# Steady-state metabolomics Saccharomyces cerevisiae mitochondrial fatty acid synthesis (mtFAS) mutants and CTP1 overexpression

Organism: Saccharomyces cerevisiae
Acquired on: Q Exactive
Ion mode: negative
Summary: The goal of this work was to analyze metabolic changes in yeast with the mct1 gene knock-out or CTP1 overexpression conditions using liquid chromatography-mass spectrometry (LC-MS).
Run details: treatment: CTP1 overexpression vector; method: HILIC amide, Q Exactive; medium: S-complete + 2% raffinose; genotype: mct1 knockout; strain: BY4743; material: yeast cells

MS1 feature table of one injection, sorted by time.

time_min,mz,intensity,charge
2.72,277.122,1.7e6,-
2.73,101.025,7.4e6,-
2.73,71.014,3.4e6,-
2.73,113.025,2.9e6,-
2.73,272.082,1.5e6,-
2.74,82.041,4.7e6,-
2.74,82.030,4.7e6,-
2.74,162.031,3.0e6,-
2.74,120.061,1.4e6,-
2.74,137.987,1.7e6,-
2.75,149.061,3.8e6,-
2.75,313.129,3.5e6,-
2.75,213.078,2.8e6,-
2.75,329.124,2.7e6,-
2.75,788.545,1.7e6,-
2.75,188.083,1.6e6,-
2.75,306.111,1.4e6,-
2.75,686.477,2.2e6,-
2.75,89.025,1.7e6,-
2.75,535.316,4.0e6,-
2.75,85.030,3.1e6,-
2.75,115.040,2.1e6,-
2.75,73.029,2.0e6,-
2.75,771.529,1.8e6,-
2.75,774.529,1.4e6,1
2.76,451.266,2.0e6,-
2.76,97.030,1.6e6,-
2.76,91.034,1.6e6,-
2.77,242.105,2.1e6,-
2.77,148.071,1.4e6,-
2.77,202.110,1.5e6,-
2.77,204.053,1.4e6,-
2.77,238.110,1.3e6,-
2.78,114.020,1.4e6,-
2.78,96.964,1.4e6,-
2.78,552.331,3.9e6,1
2.78,339.089,1.3e6,-
2.79,150.068,9.4e6,-
2.79,161.084,7.0e6,-
2.79,185.083,6.9e6,-
2.79,82.030,6.8e6,-
2.79,82.041,6.3e6,-
2.79,108.057,5.3e6,-
2.79,162.079,5.3e6,-
2.79,188.094,4.7e6,-
2.79,134.073,4.2e6,-
2.79,165.078,3.3e6,-
2.79,204.089,3.0e6,-
2.79,203.058,2.7e6,-
2.79,166.062,2.2e6,-
2.79,151.063,2.0e6,-
2.79,149.083,1.9e6,-
2.79,241.121,1.9e6,-
2.79,123.068,1.8e6,-
2.79,93.046,1.6e6,-
2.79,173.083,9.0e6,-
2.79,158.073,4.9e6,-
2.79,81.046,4.2e6,-
2.79,226.110,1.7e6,-
2.80,342.088,1.7e6,-
2.81,136.892,9.9e6,-
2.81,135.971,4.0e6,-
2.83,156.057,8.3e6,-
2.83,82.041,6.0e6,-
2.84,296.082,3.9e6,-
2.84,538.315,3.9e6,-
2.84,478.294,2.7e6,-
2.84,536.318,1.5e6,-
2.86,133.016,1.7e6,-
2.86,103.018,1.3e6,-
2.86,101.000,1.3e6,-
2.86,147.032,6.9e6,-
2.86,164.047,4.1e6,-
2.86,144.044,3.4e6,-
2.86,132.040,2.6e6,-
2.86,97.005,2.6e6,-
2.86,124.015,2.5e6,-
2.86,145.016,2.2e6,-
2.86,129.034,1.9e6,-
2.86,119.049,1.9e6,-
2.86,142.016,1.4e6,-
2.86,120.061,1.4e6,-
2.87,93.010,1.0e7,-
2.87,121.028,4.0e6,-
2.87,141.021,4.0e6,-
2.87,123.020,3.4e6,-
2.87,131.041,3.4e6,-
2.87,186.042,2.3e6,-
2.87,102.010,1.9e6,-
2.87,123.032,1.8e6,-
2.87,130.029,1.6e6,-
2.87,92.014,1.4e6,-
2.87,198.042,2.0e6,-
2.89,81.046,3.6e6,-
2.89,96.964,1.3e6,-
2.90,173.047,9.7e6,-
2.90,96.057,6.8e6,-
2.90,82.041,5.8e6,-
2.90,82.030,5.6e6,-
2.90,81.046,4.4e6,-
2.90,117.046,2.6e6,-
2.90,218.068,1.9e6,-
2.90,239.069,1.6e6,-
2.90,135.040,1.5e6,-
2.90,145.060,1.4e6,-
2.92,228.089,4.6e6,-
2.92,175.099,1.5e6,-
2.92,538.315,3.8e6,-
2.93,82.030,6.1e6,-
2.93,106.038,2.1e6,-
2.94,89.015,1.0e7,1
2.94,106.037,4.1e6,-
2.94,129.046,2.1e6,-
2.94,101.000,1.3e6,-
2.94,134.895,8.6e6,-
2.94,135.971,2.0e6,-
2.95,119.025,7.7e6,-
2.95,144.044,2.9e6,-
2.95,121.060,2.4e6,-
2.95,176.047,2.3e6,-
2.95,145.016,2.2e6,-
2.96,82.041,5.9e6,-
2.96,138.068,4.4e6,-
2.96,141.021,3.6e6,-
2.96,156.032,1.5e6,-
2.96,149.055,1.4e6,-
2.96,150.031,4.0e6,-
2.96,137.036,2.9e6,-
2.96,138.031,2.7e6,-
2.96,137.047,1.4e6,-
2.96,174.031,1.3e6,-
2.96,82.030,6.2e6,-
2.96,81.046,3.7e6,-
2.96,103.031,1.4e6,-
2.97,151.099,1.6e6,-
2.99,120.061,1.6e6,-
2.99,106.038,1.5e6,-
2.99,121.028,4.3e6,-
2.99,106.045,4.0e6,-
2.99,118.005,3.5e6,-
2.99,97.005,3.0e6,-
2.99,124.015,2.8e6,-
2.99,133.016,2.0e6,-
2.99,168.032,1.5e6,-
2.99,142.016,1.3e6,-
3.00,134.048,1.0e7,-
3.00,134.895,8.1e6,-
3.03,134.895,7.0e6,-
3.04,82.041,5.2e6,-
3.06,134.895,9.1e6,-
3.08,82.030,5.9e6,-
3.08,97.005,2.4e6,-
3.08,174.042,1.8e6,-
3.09,108.021,4.6e6,-
3.09,106.045,4.3e6,-
3.09,106.038,3.4e6,-
3.09,121.028,3.3e6,-
3.09,84.029,2.0e6,-
3.09,106.036,1.7e6,-
3.09,124.016,1.6e6,-
3.10,552.331,3.3e6,-
3.10,336.045,2.4e6,-
3.12,176.083,2.8e6,-
3.12,187.099,1.8e6,-
3.13,82.030,5.7e6,-
3.13,242.176,1.6e6,-
3.14,538.315,3.4e6,-
3.14,116.051,3.1e6,-
3.14,149.061,2.5e6,-
3.14,82.041,5.9e6,-
3.14,81.046,3.6e6,-
3.14,303.138,1.5e6,-
3.14,134.895,9.4e6,-
3.14,136.892,3.1e6,-
3.14,131.072,2.5e6,-
3.14,135.971,2.2e6,-
3.14,112.986,1.7e6,-
3.17,82.041,5.0e6,-
3.19,123.057,8.5e6,1
3.19,82.041,5.6e6,-
3.19,129.034,1.9e6,-
3.19,285.126,1.3e6,-
3.20,134.895,7.7e6,-
3.20,396.007,5.4e6,-
3.20,275.069,4.0e6,-
3.20,134.041,1.6e6,-
3.20,134.051,5.2e6,-
3.21,217.073,1.8e6,-
3.22,339.088,4.4e6,-
3.22,269.116,1.9e6,-
3.22,244.084,1.7e6,-
3.22,296.126,1.5e6,-
3.22,254.105,1.2e6,-
3.22,82.041,4.8e6,-
3.22,506.325,3.2e6,-
3.23,81.046,4.3e6,-
3.24,87.009,6.2e6,-
3.24,136.892,4.2e6,-
3.24,94.981,4.2e6,-
3.24,135.971,2.9e6,-
